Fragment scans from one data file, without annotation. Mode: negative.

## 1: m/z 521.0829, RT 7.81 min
165.0409 -- 5
202.0788 -- 5
225.0076 -- 9
282.9950 -- 12
299.0265 -- 100
300.0266 -- 5
301.0053 -- 3

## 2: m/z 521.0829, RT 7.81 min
282.9951 -- 17
299.0265 -- 100

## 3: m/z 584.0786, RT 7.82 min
584.0786 -- 100

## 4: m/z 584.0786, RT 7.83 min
61.9884 -- 100
202.0788 -- 21

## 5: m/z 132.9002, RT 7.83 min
132.9002 -- 100

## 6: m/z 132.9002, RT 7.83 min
97.9314 -- 4
115.0037 -- 3
115.9208 -- 30
132.9004 -- 100

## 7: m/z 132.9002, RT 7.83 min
115.9207 -- 28
132.9002 -- 100

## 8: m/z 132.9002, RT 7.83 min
115.9207 -- 35
132.9002 -- 100

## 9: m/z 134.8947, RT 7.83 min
99.9258 -- 4
134.8949 -- 100

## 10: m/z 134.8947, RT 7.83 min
99.9257 -- 4
134.8948 -- 100

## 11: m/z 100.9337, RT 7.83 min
55.0190 -- 12
59.0139 -- 41
71.0139 -- 46
73.0296 -- 100
100.9339 -- 25

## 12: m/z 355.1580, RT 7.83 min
99.9258 -- 11
115.9208 -- 7
116.9285 -- 20
202.0788 -- 5
355.1578 -- 100

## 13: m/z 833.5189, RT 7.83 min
833.5189 -- 100

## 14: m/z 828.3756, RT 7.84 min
828.3757 -- 100

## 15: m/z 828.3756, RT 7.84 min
175.0274 -- 21
176.0350 -- 13
202.0788 -- 21
323.1299 -- 11
325.1082 -- 66
348.1247 -- 25
349.0949 -- 46
363.1110 -- 43
364.1187 -- 32
366.1344 -- 17
656.2296 -- 26
672.2247 -- 31
690.2351 -- 100
759.3041 -- 14
768.5554 -- 11

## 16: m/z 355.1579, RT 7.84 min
99.9259 -- 10
115.9208 -- 7
116.9287 -- 19
202.0788 -- 4
355.1583 -- 100

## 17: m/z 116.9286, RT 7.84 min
73.0295 -- 4
99.9258 -- 3
116.9290 -- 100

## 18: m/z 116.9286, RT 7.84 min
73.0296 -- 6
99.9259 -- 3
116.9290 -- 100

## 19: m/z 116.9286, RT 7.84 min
73.0295 -- 8
99.9258 -- 3
116.9288 -- 100

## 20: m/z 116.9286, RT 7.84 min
73.0295 -- 9
99.9258 -- 3
116.9288 -- 100

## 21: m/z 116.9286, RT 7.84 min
73.0295 -- 11
99.9258 -- 3
116.9288 -- 100

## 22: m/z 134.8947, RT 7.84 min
134.8678 -- 3
134.8948 -- 100
134.9158 -- 1
134.9218 -- 1
134.9393 -- 1

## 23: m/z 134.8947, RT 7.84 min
134.8667 -- 9
134.8949 -- 100
135.0424 -- 2

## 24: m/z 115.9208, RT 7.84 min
113.9263 -- 5
115.9208 -- 100

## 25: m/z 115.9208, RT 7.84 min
99.9258 -- 4
115.9208 -- 100

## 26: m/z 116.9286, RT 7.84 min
73.0295 -- 10
99.0088 -- 1
99.9258 -- 3
116.9290 -- 100

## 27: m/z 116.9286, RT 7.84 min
73.0295 -- 23
116.9288 -- 100

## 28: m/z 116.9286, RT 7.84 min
73.0295 -- 26
116.9288 -- 100

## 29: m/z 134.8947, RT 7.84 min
134.8684 -- 3
134.8950 -- 100
134.9159 -- 1
134.9220 -- 1

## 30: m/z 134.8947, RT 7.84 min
134.8666 -- 10
134.8949 -- 100
135.0424 -- 3

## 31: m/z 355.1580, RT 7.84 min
132.9002 -- 5
134.8947 -- 100
135.8948 -- 11
136.8917 -- 34
137.8919 -- 4
144.9235 -- 36
145.9236 -- 4
353.1635 -- 4
355.1580 -- 71

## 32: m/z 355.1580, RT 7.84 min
99.9259 -- 11
115.9208 -- 7
116.9287 -- 20
202.0788 -- 2
343.1582 -- 1
355.1584 -- 100

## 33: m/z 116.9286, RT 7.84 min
113.9263 -- 14
114.9341 -- 4
116.9286 -- 100

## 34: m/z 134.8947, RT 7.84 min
134.8683 -- 2
134.8948 -- 100
134.9157 -- 1
134.9221 -- 1

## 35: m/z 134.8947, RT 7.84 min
134.8659 -- 5
134.8948 -- 100
135.0426 -- 1

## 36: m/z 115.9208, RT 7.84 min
72.0173 -- 1
99.9258 -- 3
115.9208 -- 100

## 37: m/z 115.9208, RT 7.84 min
115.9208 -- 100

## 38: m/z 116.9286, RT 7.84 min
116.9286 -- 100

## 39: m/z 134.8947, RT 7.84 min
134.8679 -- 4
134.8949 -- 100
134.9221 -- 1
134.9392 -- 1
135.0425 -- 1

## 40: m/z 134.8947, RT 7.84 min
134.8659 -- 6
134.8949 -- 100
135.0424 -- 1
